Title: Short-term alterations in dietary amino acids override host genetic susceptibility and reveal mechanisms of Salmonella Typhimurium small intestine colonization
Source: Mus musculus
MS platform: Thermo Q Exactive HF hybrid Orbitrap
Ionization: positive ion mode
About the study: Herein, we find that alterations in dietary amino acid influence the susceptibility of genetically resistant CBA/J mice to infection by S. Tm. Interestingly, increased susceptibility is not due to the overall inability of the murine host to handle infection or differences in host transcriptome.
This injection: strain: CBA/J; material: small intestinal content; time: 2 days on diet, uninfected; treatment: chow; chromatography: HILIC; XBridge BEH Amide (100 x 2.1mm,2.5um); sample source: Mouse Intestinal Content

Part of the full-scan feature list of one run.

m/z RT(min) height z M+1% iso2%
599.3164 5.43 9.3e5 1 30 -
310.1736 5.44 1.2e6 1 13 -
234.0874 5.44 7.4e5 1 15 -
84.9117 5.44 7.2e5 - - -
285.0483 5.44 6.4e5 1 9 -
615.2903 5.44 3.5e6 1 32 5
441.2110 5.44 1.8e6 1 21 7
430.2661 5.44 1.3e6 1 20 -
226.0113 5.44 7.2e5 - - -
420.1265 5.44 5.4e5 1 17 -
241.0949 5.45 2.1e6 1 8 7
468.2221 5.45 1.4e6 1 20 5
199.1191 5.45 8.7e5 1 9 -
312.1319 5.45 6.3e5 - - -
254.1612 5.45 1.4e6 1 13 -
396.2130 5.47 6.1e5 1 24 -
122.9245 5.47 7.2e5 - - -
122.9245 5.49 2.3e6 - - -
74.0964 5.49 3.0e6 - - -
174.1351 5.49 7.9e5 1 7 -
487.2664 5.50 6.7e5 1 28 -
728.4187 5.50 6.9e5 1 34 -
359.2288 5.51 1.2e6 1 17 -
237.1234 5.52 1.3e6 1 14 -
307.1652 5.53 7.4e5 1 19 -
206.8860 5.54 2.6e6 1 2 23
124.9227 5.54 1.3e6 - - -
542.7314 5.54 9.6e5 1 7 51
374.8085 5.54 5.9e5 1 5 37
118.0862 5.54 2.5e6 - - -
458.7699 5.54 1.1e6 1 6 43
281.1496 5.54 8.4e5 1 15 -
311.1601 5.54 8.0e5 1 17 -
626.6926 5.54 4.7e5 1 10 57
144.1020 5.55 3.5e6 - - -
668.4340 5.57 2.8e6 1 33 8
706.3898 5.57 1.2e6 1 36 -
679.3297 5.57 6.4e5 1 33 -
943.5257 5.57 4.9e5 1 53 20
182.0580 5.57 2.1e6 1 8 7
132.1020 5.57 1.6e6 - - -
197.1398 5.58 6.8e5 1 11 -
215.0929 5.59 6.3e5 1 11 -
744.3457 5.60 6.2e5 1 36 15
225.9701 5.61 1.4e6 1 6 18
104.0529 5.62 1.0e6 - - -
760.2677 5.63 5.0e5 1 40 19
684.3561 5.63 2.8e6 1 31 8
433.2656 5.63 2.4e6 1 18 3
182.0925 5.63 6.7e5 1 11 -
241.0948 5.65 4.6e5 - - -
219.0976 5.65 1.5e6 - - -
201.0871 5.65 1.1e6 1 12 -
471.2216 5.65 8.0e5 1 27 -
106.0499 5.65 7.6e5 - - -
722.3119 5.66 1.9e6 1 36 8
494.8115 5.67 8.7e5 - - -
271.1054 5.67 1.7e6 1 12 7
312.1319 5.67 1.6e6 1 15 7
241.0795 5.67 8.5e5 1 9 8
338.1475 5.67 5.7e5 1 12 -
298.1163 5.68 7.1e5 1 15 -
106.0863 5.68 6.7e5 - - -
324.1319 5.68 4.7e5 1 15 -
382.2447 5.68 2.1e6 1 17 -
866.4381 5.68 4.7e5 1 48 15
267.1339 5.68 1.6e6 1 15 -
967.5011 5.68 6.4e5 1 56 20
706.3381 5.68 5.7e5 1 63 12
342.1426 5.69 8.3e5 1 17 -
370.1738 5.69 6.0e5 1 21 -
494.8116 5.70 1.1e6 - - -
828.4822 5.70 8.9e5 1 44 11
273.1193 5.70 7.9e5 1 11 -
316.1866 5.70 6.4e5 1 18 -
189.1234 5.71 2.5e6 - - -
332.2179 5.71 1.7e6 1 15 -
930.5482 5.71 1.1e6 - - -
234.1530 5.71 6.6e5 - - -
304.1866 5.71 2.4e6 1 15 -
204.1232 5.71 2.3e6 1 10 -
380.1814 5.71 1.0e6 1 21 -
152.0707 5.72 4.7e5 - - -
423.2600 5.72 7.9e5 - - -
929.5451 5.73 2.2e6 - - -
223.1078 5.73 2.1e6 1 12 -
397.1847 5.73 1.6e6 1 17 -
291.1632 5.73 9.3e5 - - -
381.2106 5.73 7.7e5 1 17 -
389.2392 5.73 5.2e5 - - -
409.2444 5.74 2.7e6 1 21 -
264.1343 5.74 2.3e6 1 14 -
401.2393 5.74 1.4e6 - - -
346.1971 5.74 1.1e6 1 18 -
184.0639 5.74 8.1e5 - - -
102.0914 5.74 7.5e5 - - -
420.2814 5.74 7.3e5 1 19 -
283.1400 5.74 6.2e5 1 12 -
360.2127 5.74 1.1e6 1 17 -
318.2022 5.74 7.2e5 - - -
162.1125 5.75 3.7e6 - - -
345.2131 5.75 1.7e6 - - -
170.1628 5.75 1.4e6 - - -
186.0874 5.75 3.3e6 - - -
286.1396 5.75 2.0e6 - - -
274.1760 5.75 9.2e5 - - -
155.0928 5.75 6.1e5 - - -
357.2130 5.75 5.9e5 - - -
285.1556 5.75 6.4e5 - - -
337.1715 5.75 5.1e5 - - -
669.4374 5.76 2.0e6 1 25 -
243.1339 5.76 1.8e6 1 14 -
497.1335 5.76 1.8e6 - - -
168.0657 5.76 1.5e6 - - -
260.1605 5.76 1.2e6 1 12 -
344.1451 5.76 1.2e6 - - -
401.1852 5.76 1.1e6 1 16 -
87.0444 5.76 9.8e5 - - -
286.1760 5.76 8.5e5 1 18 -
86.0605 5.76 8.4e5 - - -
297.1444 5.76 7.0e5 1 15 -
498.2882 5.76 6.2e5 - - -
247.1111 5.76 5.9e5 - - -
284.1240 5.76 5.2e5 - - -
511.2511 5.76 4.8e5 - - -
261.1445 5.76 3.8e6 1 13 -
264.1077 5.76 1.2e6 - - -
231.0975 5.76 7.6e5 - - -
143.1180 5.76 6.1e5 - - -
160.0968 5.76 5.8e5 - - -
474.1731 5.76 5.3e5 - - -
343.1610 5.76 5.2e5 - - -
431.2500 5.76 4.8e5 - - -
208.0638 5.77 1.4e6 1 11 -
533.3255 5.77 1.0e6 1 30 -
378.1692 5.77 7.3e5 - - -
186.1125 5.77 7.3e5 - - -
170.6030 5.77 6.8e5 - - -
337.1062 5.77 6.5e5 - - -
148.0968 5.77 6.4e5 - - -
179.0736 5.77 6.3e5 - - -
315.0676 5.77 5.4e5 - - -
329.1455 5.77 5.1e5 - - -
295.1287 5.77 4.8e5 - - -
176.1282 5.77 2.5e6 1 9 -
224.0778 5.77 2.4e6 - - -
615.2772 5.77 2.0e6 1 29 -
268.0927 5.77 1.3e6 - - -
190.1074 5.77 1.0e6 - - -
276.1189 5.77 9.3e5 - - -
258.1084 5.77 7.5e5 - - -
111.1477 5.77 6.9e5 - - -
400.1816 5.77 4.9e5 - - -
334.1395 5.77 4.9e5 1 18 -
213.0869 5.78 6.0e5 - - -
205.0820 5.78 4.9e5 - - -
356.1548 5.78 1.8e6 1 18 -
227.1026 5.78 1.0e6 1 12 -
384.1147 5.78 7.6e5 - - -
401.1665 5.78 7.5e5 - - -
355.1610 5.78 6.5e5 1 23 50
447.2085 5.78 4.9e5 - - -
259.0924 5.79 2.5e6 1 11 -
221.0954 5.79 1.7e6 1 6 -
170.6032 5.79 7.6e5 - - -
171.7375 5.79 7.5e5 - - -
330.1294 5.79 6.7e5 - - -
163.1158 5.79 6.7e5 - - -
272.1603 5.79 5.3e5 - - -
244.0927 5.79 4.9e5 - - -
249.1081 5.79 4.9e5 - - -
464.2350 5.79 4.6e5 - - -
173.1732 5.79 2.7e6 1 9 -
173.1756 5.79 9.0e5 - - -
245.1496 5.79 7.4e5 - - -
72.0807 5.79 5.9e5 - - -
416.2290 5.79 1.5e6 1 33 -
171.1592 5.80 5.6e5 - - -
404.1861 5.80 1.1e6 1 22 -
303.0709 5.80 1.0e6 1 18 -
171.1606 5.80 5.3e5 - - -
997.5558 5.81 5.3e5 - - -
143.0816 5.81 1.6e6 1 7 -
276.1580 5.81 1.4e6 - - -
153.1584 5.82 1.8e6 - - -
138.0550 5.82 1.8e6 - - -
279.1339 5.82 1.3e6 1 18 -
494.2608 5.82 6.7e5 - - -
92.0372 5.82 5.9e5 - - -
494.8115 5.83 7.8e5 - - -
74.0964 5.83 3.7e6 - - -
162.0761 5.83 1.3e6 - - -
433.2656 5.84 1.7e6 1 22 -
271.1222 5.84 1.3e6 - - -
745.4274 5.84 8.1e5 1 35 8
682.4130 5.84 7.7e5 1 36 8
690.4158 5.84 7.2e5 1 39 -
153.1585 5.85 3.7e6 - - -
146.1288 5.85 1.1e6 - - -
226.1550 5.85 7.3e5 1 17 -
